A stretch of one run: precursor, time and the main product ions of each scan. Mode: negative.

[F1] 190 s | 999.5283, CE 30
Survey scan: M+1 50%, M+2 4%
881.474  363; 921.472  81; 921.506  496; 939.516  999

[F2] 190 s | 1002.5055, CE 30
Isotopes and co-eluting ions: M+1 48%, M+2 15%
61.988  58; 881.481  7; 884.475  22; 921.505  11; 924.510  24; 939.496  19;
942.501  9; 942.526  12; 999.309  6; 1002.514  999

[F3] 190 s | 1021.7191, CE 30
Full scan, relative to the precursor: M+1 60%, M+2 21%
466.330  391; 540.367  999

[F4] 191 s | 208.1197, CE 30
59.018  999

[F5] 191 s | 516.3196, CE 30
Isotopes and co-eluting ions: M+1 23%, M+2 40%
466.331  999

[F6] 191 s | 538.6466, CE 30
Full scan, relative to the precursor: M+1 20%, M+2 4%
375.235  68; 464.315  999; 466.334  91

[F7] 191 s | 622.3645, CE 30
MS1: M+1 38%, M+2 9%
59.014  68; 141.016  999; 466.328  41; 503.261  47; 548.318  489; 562.292  309

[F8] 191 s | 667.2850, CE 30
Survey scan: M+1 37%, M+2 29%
587.284  999; 631.303  129; 667.283  59

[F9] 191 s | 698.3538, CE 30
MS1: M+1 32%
217.003  999

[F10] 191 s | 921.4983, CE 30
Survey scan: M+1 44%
885.458  62; 885.502  38; 903.497  598; 921.505  999

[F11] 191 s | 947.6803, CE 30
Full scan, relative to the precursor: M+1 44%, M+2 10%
466.332  999; 947.686  322

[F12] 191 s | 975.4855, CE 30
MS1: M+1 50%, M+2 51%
466.326  19; 480.312  11; 494.356  12; 881.470  39; 903.487  7; 921.506  20;
939.506  37; 947.691  7; 975.496  999

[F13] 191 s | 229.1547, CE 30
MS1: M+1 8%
130.085  999

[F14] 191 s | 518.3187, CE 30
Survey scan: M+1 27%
466.329  999; 468.340  99

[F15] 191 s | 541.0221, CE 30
466.331  208; 467.334  999

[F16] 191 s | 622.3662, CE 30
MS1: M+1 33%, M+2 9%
141.017  733; 466.331  204; 467.335  999; 503.266  57; 548.317  272; 562.277  83

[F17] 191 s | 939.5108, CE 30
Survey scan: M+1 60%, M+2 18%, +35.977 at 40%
641.321  41; 881.472  861; 903.481  126; 921.504  999; 939.517  699

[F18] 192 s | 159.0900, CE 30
59.015  999; 97.032  466

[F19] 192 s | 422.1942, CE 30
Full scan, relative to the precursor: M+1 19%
74.029  134; 104.041  198; 126.051  87; 141.116  92; 142.033  139; 146.060  70;
164.069  150; 172.078  51; 200.146  110; 236.086  179; 288.165  924; 342.184  144;
360.184  517; 378.245  983; 378.266  454; 392.179  809; 422.190  999

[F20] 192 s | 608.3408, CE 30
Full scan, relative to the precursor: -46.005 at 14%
466.329  43; 548.320  999

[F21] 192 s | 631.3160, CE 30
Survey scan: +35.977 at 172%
548.326  277; 569.267  167; 587.250  74; 587.285  999; 631.315  44

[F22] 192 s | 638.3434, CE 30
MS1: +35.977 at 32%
156.991  82; 220.941  134; 312.015  71; 466.332  999; 468.342  217; 493.229  580;
507.234  441; 519.239  137; 519.260  92; 553.227  71; 564.338  286; 564.383  143;
638.336  241; 638.349  254

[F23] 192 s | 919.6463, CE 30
438.297  999; 919.647  181

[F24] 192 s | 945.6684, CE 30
464.314  999; 466.330  46; 945.670  177

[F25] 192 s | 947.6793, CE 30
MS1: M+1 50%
466.330  999; 947.689  265

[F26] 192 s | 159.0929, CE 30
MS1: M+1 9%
41.041  59; 41.999  89; 59.014  999; 69.035  114; 159.095  173

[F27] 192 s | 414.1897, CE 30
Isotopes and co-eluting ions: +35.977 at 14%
42.000  89; 108.914  143; 148.076  999; 228.098  310; 268.127  280; 268.142  224;
370.291  987

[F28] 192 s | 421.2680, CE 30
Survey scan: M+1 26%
78.958  50; 328.186  102; 377.247  999; 385.226  44; 385.242  44; 421.270  679

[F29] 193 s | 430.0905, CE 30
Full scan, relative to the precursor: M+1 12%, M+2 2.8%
61.987  122; 99.043  386; 99.053  77; 112.044  308; 114.017  124; 124.043  130;
130.082  44; 143.033  278; 148.010  259; 156.061  97; 217.060  999; 242.063  90;
242.073  181; 368.273  149; 386.238  152; 386.253  761; 400.260  930

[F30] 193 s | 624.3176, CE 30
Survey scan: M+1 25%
143.070  40; 466.336  999; 564.300  676

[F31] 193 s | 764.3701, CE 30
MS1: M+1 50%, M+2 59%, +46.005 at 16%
201.024  270; 283.033  85; 283.044  43; 519.265  202; 564.304  161; 690.268  44;
690.334  999

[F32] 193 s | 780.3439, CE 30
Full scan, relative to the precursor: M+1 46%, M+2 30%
217.003  199; 217.009  177; 299.002  269; 299.086  69; 299.127  121; 535.227  383;
548.310  70; 677.227  78; 706.310  999

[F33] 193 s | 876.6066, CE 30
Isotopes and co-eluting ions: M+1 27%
395.257  999; 395.284  114; 706.314  41; 876.605  136

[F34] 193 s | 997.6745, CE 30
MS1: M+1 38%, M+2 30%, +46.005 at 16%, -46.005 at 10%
466.327  216; 516.295  91; 516.329  999; 961.574  186; 997.680  379

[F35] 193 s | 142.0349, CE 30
59.016  999; 60.022  756

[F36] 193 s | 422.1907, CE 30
105.025  179; 139.059  206; 224.985  261; 270.148  215; 288.161  999; 316.151  155;
360.192  414; 378.256  636; 392.167  259; 392.186  691

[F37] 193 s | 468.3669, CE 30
78.958  168; 140.011  603; 214.050  249; 253.216  312; 406.289  179; 407.282  567;
464.318  999

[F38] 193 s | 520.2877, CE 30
438.300  999; 468.336  279; 484.298  207; 484.317  322; 520.286  433

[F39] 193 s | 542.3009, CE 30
395.257  228; 421.271  128; 466.329  103; 467.334  217; 468.337  999; 480.346  150

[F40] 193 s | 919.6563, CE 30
438.297  999; 919.660  207

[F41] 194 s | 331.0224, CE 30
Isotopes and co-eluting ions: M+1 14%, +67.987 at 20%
59.015  260; 61.988  999; 248.970  400; 248.990  400; 258.928  408

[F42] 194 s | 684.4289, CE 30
201.025  43; 202.028  71; 203.022  539; 217.021  29; 452.311  106; 550.320  59;
602.223  98; 640.368  76; 640.391  342; 640.424  101; 684.429  999

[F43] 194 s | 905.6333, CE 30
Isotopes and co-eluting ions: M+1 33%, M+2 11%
438.265  68; 438.293  918; 438.321  255; 466.327  999; 466.354  105

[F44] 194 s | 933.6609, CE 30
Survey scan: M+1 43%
452.310  77; 466.326  999

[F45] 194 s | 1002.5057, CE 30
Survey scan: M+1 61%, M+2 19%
61.989  44; 939.481  12; 939.505  7; 942.611  16; 1002.516  999

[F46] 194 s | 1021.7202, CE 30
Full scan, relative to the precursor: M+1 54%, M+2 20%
466.300  124; 466.324  227; 540.362  999; 540.403  133; 903.466  430; 1002.470  121;
1002.503  302; 1002.546  121

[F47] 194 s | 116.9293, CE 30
99.925  999

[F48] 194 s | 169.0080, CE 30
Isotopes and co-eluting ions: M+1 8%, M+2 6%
73.032  999; 79.956  209; 80.962  841

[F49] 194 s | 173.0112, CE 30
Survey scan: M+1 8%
136.937  999

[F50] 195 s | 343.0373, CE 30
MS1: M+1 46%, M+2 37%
59.015  508; 157.033  120; 201.030  999

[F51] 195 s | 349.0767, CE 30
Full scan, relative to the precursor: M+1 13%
113.991  169; 171.030  150; 174.018  999; 248.977  680; 289.048  147

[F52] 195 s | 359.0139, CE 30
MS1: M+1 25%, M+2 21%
59.015  372; 173.014  175; 201.025  209; 217.005  999

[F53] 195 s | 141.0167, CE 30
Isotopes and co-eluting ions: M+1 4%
59.014  999

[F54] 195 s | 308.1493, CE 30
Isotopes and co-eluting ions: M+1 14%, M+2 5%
43.022  499; 61.989  999; 163.117  972

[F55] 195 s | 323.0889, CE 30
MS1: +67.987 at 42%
61.983  333; 61.989  999; 166.050  545

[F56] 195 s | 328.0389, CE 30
61.989  999

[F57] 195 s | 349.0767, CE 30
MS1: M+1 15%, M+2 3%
61.989  76; 113.999  254; 127.000  159; 142.051  42; 174.016  999; 248.983  404;
289.060  150; 349.079  99

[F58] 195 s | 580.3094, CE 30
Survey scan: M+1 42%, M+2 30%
520.290  999

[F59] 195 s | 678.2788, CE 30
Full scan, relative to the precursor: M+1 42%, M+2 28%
377.253  124; 385.268  28; 535.234  361; 536.250  165; 536.276  165; 618.240  459;
678.272  999

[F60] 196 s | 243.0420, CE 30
44.998  216; 61.989  999

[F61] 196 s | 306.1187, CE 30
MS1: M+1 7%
40.021  342; 41.999  210; 61.988  978; 65.997  175; 109.026  564; 138.058  254;
152.038  999; 155.071  404

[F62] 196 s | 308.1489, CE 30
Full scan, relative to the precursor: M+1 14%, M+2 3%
43.021  999; 61.992  857; 122.063  721; 149.096  266

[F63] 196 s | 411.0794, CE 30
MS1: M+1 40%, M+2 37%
97.031  117; 125.024  999; 204.025  283; 305.088  622

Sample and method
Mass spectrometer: ABI Sciex 6600 TripleTOF
Method: HILIC, negative mode
Run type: pooled QC
This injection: chromatography: HILIC; ACQUITY UPLC BEH Amide (100 x 2.1mm,1.7um); sample source: holobiont; material: Holobiont
Study: Lineage-Specific Thermal Tolerance Mechanisms in Stony and Soft Corals: Insights from Photophysiology and Metabolomics
Repository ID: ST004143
